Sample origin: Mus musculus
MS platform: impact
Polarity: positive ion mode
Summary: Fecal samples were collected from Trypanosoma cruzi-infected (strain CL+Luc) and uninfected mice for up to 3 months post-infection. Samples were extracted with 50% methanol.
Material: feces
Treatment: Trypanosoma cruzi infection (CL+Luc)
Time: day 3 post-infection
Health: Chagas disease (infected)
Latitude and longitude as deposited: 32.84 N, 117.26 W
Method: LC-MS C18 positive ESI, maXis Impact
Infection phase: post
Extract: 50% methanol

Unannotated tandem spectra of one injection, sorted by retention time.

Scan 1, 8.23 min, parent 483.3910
481.366 (rel. 100) 481.257 (rel. 38) 321.279 (rel. 34) 187.039 (rel. 21) 453.372 (rel. 21) 481.312 (rel. 16) 322.283 (rel. 14) 480.312 (rel. 13) 165.096 (rel. 10) 454.375 (rel. 9) 399.322 (rel. 7)

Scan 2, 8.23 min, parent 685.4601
117.095 (rel. 100) 175.137 (rel. 85) 535.309 (rel. 64) 103.043 (rel. 62) 477.267 (rel. 56) 651.396 (rel. 56) 233.176 (rel. 53) 593.354 (rel. 50) 419.227 (rel. 47) 361.184 (rel. 45) 656.444 (rel. 45) 389.253 (rel. 45) 447.297 (rel. 43) 157.108 (rel. 40) 371.246 (rel. 33) 313.202 (rel. 31) 652.395 (rel. 29) 115.080 (rel. 27) 81.036 (rel. 26) 186.128 (rel. 25) 420.227 (rel. 24) 147.071 (rel. 23) 215.149 (rel. 23) 594.358 (rel. 23) 87.050 (rel. 21) 390.255 (rel. 20) 255.161 (rel. 20) 505.336 (rel. 20)

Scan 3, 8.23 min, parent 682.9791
117.096 (rel. 100) 175.138 (rel. 38) 679.462 (rel. 35) 233.178 (rel. 30) 419.227 (rel. 27) 157.128 (rel. 26) 447.294 (rel. 25) 535.311 (rel. 24) 313.201 (rel. 22) 389.252 (rel. 22) 186.126 (rel. 21) 477.274 (rel. 20) 103.043 (rel. 19) 115.080 (rel. 19) 331.214 (rel. 19) 651.395 (rel. 19) 679.955 (rel. 18) 593.354 (rel. 18) 87.048 (rel. 17) 157.107 (rel. 16) 205.112 (rel. 16) 656.941 (rel. 16) 99.085 (rel. 15) 147.072 (rel. 14) 361.189 (rel. 12) 108.091 (rel. 12) 656.437 (rel. 11) 371.243 (rel. 11)

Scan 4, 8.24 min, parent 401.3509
109.069 (rel. 100) 97.070 (rel. 60) 383.334 (rel. 27) 123.084 (rel. 16) 299.239 (rel. 13) 177.131 (rel. 9) 110.074 (rel. 9) 147.121 (rel. 9) 107.090 (rel. 8) 365.324 (rel. 8) 159.121 (rel. 8) 133.105 (rel. 8) 95.090 (rel. 8) 121.105 (rel. 8) 135.123 (rel. 8) 109.106 (rel. 8) 81.075 (rel. 7) 123.121 (rel. 7) 161.137 (rel. 7) 149.137 (rel. 6) 384.337 (rel. 6) 213.167 (rel. 6) 173.136 (rel. 6) 119.091 (rel. 6) 149.101 (rel. 6) 98.073 (rel. 6) 271.209 (rel. 6) 185.136 (rel. 5)

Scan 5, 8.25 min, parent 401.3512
109.069 (rel. 100) 97.069 (rel. 59) 383.332 (rel. 21) 123.085 (rel. 16) 299.240 (rel. 15) 121.105 (rel. 10) 147.120 (rel. 10) 365.324 (rel. 8) 81.075 (rel. 8) 95.090 (rel. 8) 133.106 (rel. 8) 135.120 (rel. 8) 159.122 (rel. 7) 145.105 (rel. 7) 109.106 (rel. 7) 177.130 (rel. 7) 384.339 (rel. 7) 110.073 (rel. 6) 107.090 (rel. 6) 149.136 (rel. 6) 161.137 (rel. 6) 123.121 (rel. 6) 175.150 (rel. 5) 163.115 (rel. 5) 119.090 (rel. 5) 271.209 (rel. 5) 201.168 (rel. 5) 163.153 (rel. 4)

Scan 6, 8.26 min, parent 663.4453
117.095 (rel. 100) 389.252 (rel. 82) 175.137 (rel. 82) 433.246 (rel. 71) 99.084 (rel. 61) 549.327 (rel. 58) 607.369 (rel. 56) 103.043 (rel. 50) 375.200 (rel. 46) 491.285 (rel. 44) 233.176 (rel. 44) 186.128 (rel. 41) 447.296 (rel. 40) 313.199 (rel. 39) 157.108 (rel. 39) 157.123 (rel. 38) 661.463 (rel. 38) 634.430 (rel. 36) 331.210 (rel. 33) 161.082 (rel. 30) 255.160 (rel. 26) 371.246 (rel. 26) 434.241 (rel. 25) 634.933 (rel. 25) 215.151 (rel. 24) 317.159 (rel. 23) 505.337 (rel. 22) 291.219 (rel. 19)

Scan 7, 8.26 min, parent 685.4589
117.095 (rel. 100) 175.138 (rel. 71) 419.227 (rel. 58) 389.254 (rel. 58) 535.314 (rel. 55) 157.126 (rel. 52) 651.390 (rel. 49) 477.265 (rel. 47) 233.177 (rel. 44) 99.085 (rel. 43) 593.352 (rel. 42) 133.089 (rel. 37) 131.074 (rel. 35) 186.127 (rel. 35) 447.300 (rel. 32) 87.049 (rel. 32) 157.109 (rel. 31) 656.442 (rel. 31) 505.340 (rel. 30) 361.177 (rel. 29) 683.438 (rel. 26) 103.044 (rel. 25) 652.399 (rel. 23) 594.365 (rel. 23) 177.118 (rel. 22) 81.035 (rel. 22) 331.219 (rel. 22) 205.109 (rel. 22)

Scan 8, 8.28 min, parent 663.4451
117.096 (rel. 100) 634.429 (rel. 40) 103.044 (rel. 39) 375.201 (rel. 38) 491.283 (rel. 34) 313.202 (rel. 34) 175.137 (rel. 25) 331.212 (rel. 24) 131.074 (rel. 23) 233.178 (rel. 22) 549.329 (rel. 21) 186.127 (rel. 21) 447.288 (rel. 21) 157.108 (rel. 21) 607.377 (rel. 20) 661.463 (rel. 20) 634.935 (rel. 18) 433.239 (rel. 17) 371.243 (rel. 17) 505.332 (rel. 17) 389.255 (rel. 16) 157.125 (rel. 16) 115.080 (rel. 15) 255.160 (rel. 15) 81.036 (rel. 15) 99.086 (rel. 14) 660.435 (rel. 13) 660.105 (rel. 11)

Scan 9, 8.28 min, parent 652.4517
117.095 (rel. 100) 649.424 (rel. 75) 103.043 (rel. 71) 175.136 (rel. 70) 549.323 (rel. 61) 607.372 (rel. 60) 433.239 (rel. 58) 491.286 (rel. 55) 115.082 (rel. 52) 649.914 (rel. 50) 434.246 (rel. 45) 157.128 (rel. 42) 375.206 (rel. 41) 99.085 (rel. 36) 596.396 (rel. 35) 161.087 (rel. 34) 650.429 (rel. 34) 650.076 (rel. 32) 648.910 (rel. 28) 131.074 (rel. 27) 505.338 (rel. 26) 118.097 (rel. 25) 596.729 (rel. 25) 550.325 (rel. 21) 447.291 (rel. 21) 477.302 (rel. 21) 650.336 (rel. 21) 299.153 (rel. 19)

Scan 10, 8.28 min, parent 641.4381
117.096 (rel. 100) 175.137 (rel. 81) 621.386 (rel. 69) 233.177 (rel. 51) 612.914 (rel. 49) 389.214 (rel. 42) 331.211 (rel. 39) 117.060 (rel. 38) 563.348 (rel. 37) 447.287 (rel. 35) 157.127 (rel. 35) 389.254 (rel. 33) 603.408 (rel. 33) 612.420 (rel. 32) 505.297 (rel. 29) 157.106 (rel. 28) 613.419 (rel. 27) 291.218 (rel. 26) 313.206 (rel. 25) 371.244 (rel. 21) 99.085 (rel. 21) 503.312 (rel. 21) 255.158 (rel. 20) 447.247 (rel. 18) 186.122 (rel. 18) 429.286 (rel. 18) 166.137 (rel. 17) 390.266 (rel. 17)

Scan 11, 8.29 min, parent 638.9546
117.096 (rel. 100) 175.138 (rel. 66) 612.420 (rel. 56) 233.179 (rel. 46) 612.916 (rel. 42) 389.254 (rel. 41) 563.343 (rel. 39) 389.219 (rel. 38) 447.258 (rel. 38) 635.418 (rel. 37) 115.081 (rel. 29) 505.294 (rel. 29) 621.389 (rel. 29) 81.036 (rel. 26) 635.736 (rel. 25) 186.129 (rel. 22) 186.112 (rel. 21) 447.296 (rel. 21) 157.109 (rel. 21) 108.093 (rel. 19) 117.061 (rel. 19) 505.339 (rel. 19) 157.129 (rel. 17) 581.360 (rel. 17) 131.075 (rel. 15) 313.198 (rel. 15) 87.049 (rel. 15) 635.946 (rel. 15)

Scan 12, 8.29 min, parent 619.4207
583.393 (rel. 100) 175.137 (rel. 48) 583.902 (rel. 47) 337.237 (rel. 44) 117.095 (rel. 43) 540.006 (rel. 41) 108.090 (rel. 32) 131.075 (rel. 29) 584.387 (rel. 29) 157.127 (rel. 29) 617.415 (rel. 28) 355.271 (rel. 26) 233.177 (rel. 26) 115.080 (rel. 24) 558.015 (rel. 19) 447.292 (rel. 19) 403.226 (rel. 17) 99.088 (rel. 15) 596.722 (rel. 15)
